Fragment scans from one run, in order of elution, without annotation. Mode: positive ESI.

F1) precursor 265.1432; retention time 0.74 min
strong (>30%): 59.049 69.034 83.049 85.065 87.044 93.070 95.049 95.085 99.044 101.060 105.070 107.085 109.065 119.086 121.065 121.101 125.060 128.950 135.080 159.081 159.116 161.096 165.091 175.075 187.112 205.085 207.101 247.132

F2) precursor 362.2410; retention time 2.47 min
strong (>30%): 362.241
weak (<5%): 305.157

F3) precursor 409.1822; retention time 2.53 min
strong (>30%): 391.193
medium (5-30%): 392.197
weak (<5%): 278.161

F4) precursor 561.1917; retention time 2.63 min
strong (>30%): 481.261 561.190
medium (5-30%): 399.141 437.236 463.251 543.216
weak (<5%): 398.130 400.142 482.259

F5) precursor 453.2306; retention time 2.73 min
strong (>30%): 435.220 453.230
medium (5-30%): 436.223

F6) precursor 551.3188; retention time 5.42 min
strong (>30%): 551.315
medium (5-30%): 55.055 59.049 67.054 71.049 81.070 83.049 87.044 89.060 93.070 95.086 97.101 99.044 107.085 109.065 109.101 123.042 123.080 125.096 133.101 189.112 193.121 227.127 249.146 251.125 309.167 335.183 419.239

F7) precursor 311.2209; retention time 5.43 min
strong (>30%): 67.054 71.049 71.085 81.070 91.054 93.070 95.085 99.044 99.080 107.085 109.101 121.101 125.096 127.112 139.112 151.111 155.106 209.117 237.112 275.200 293.210 311.219
medium (5-30%): 57.070 119.085 123.080 133.101 137.096 165.127

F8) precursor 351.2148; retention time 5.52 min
strong (>30%): 351.214
medium (5-30%): 67.054 69.070 71.086 81.070 91.054 93.070 95.085 99.044 99.080 101.060 107.085 109.065 109.101 111.080 119.085 121.101 123.080 125.096 133.101 137.096 147.117 151.112 167.106 228.204 229.207 287.200 333.205

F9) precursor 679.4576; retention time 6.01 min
strong (>30%): 679.458
weak (<5%): 59.049 89.060 107.085 109.101 125.096 149.060 184.073 227.127

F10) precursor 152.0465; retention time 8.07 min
strong (>30%): 111.020
medium (5-30%): 88.004 89.002 97.009 100.014 112.018 115.964

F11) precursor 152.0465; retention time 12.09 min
strong (>30%): 111.020
medium (5-30%): 78.999 88.004 89.002 91.008 112.017 115.964
weak (<5%): 69.993 117.959

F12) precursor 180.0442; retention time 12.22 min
strong (>30%): 56.965 97.991 113.964 116.972 139.988
medium (5-30%): 72.937 98.961 111.968 116.002 129.979 131.974 139.018 139.964 148.961 152.995 154.990 157.974
weak (<5%): 171.978

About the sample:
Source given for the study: built environment
Instrument: Q Exactive
Preparation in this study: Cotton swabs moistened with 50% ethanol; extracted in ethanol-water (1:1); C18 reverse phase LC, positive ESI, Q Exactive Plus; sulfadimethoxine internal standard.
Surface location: floor_addIfOfficeOrLab
Method: C18 positive ESI Q Exactive Plus
Extract: 50% ethanol
Setting: office building
Material: linoleum surface swab
Study: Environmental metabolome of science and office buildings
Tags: built environment
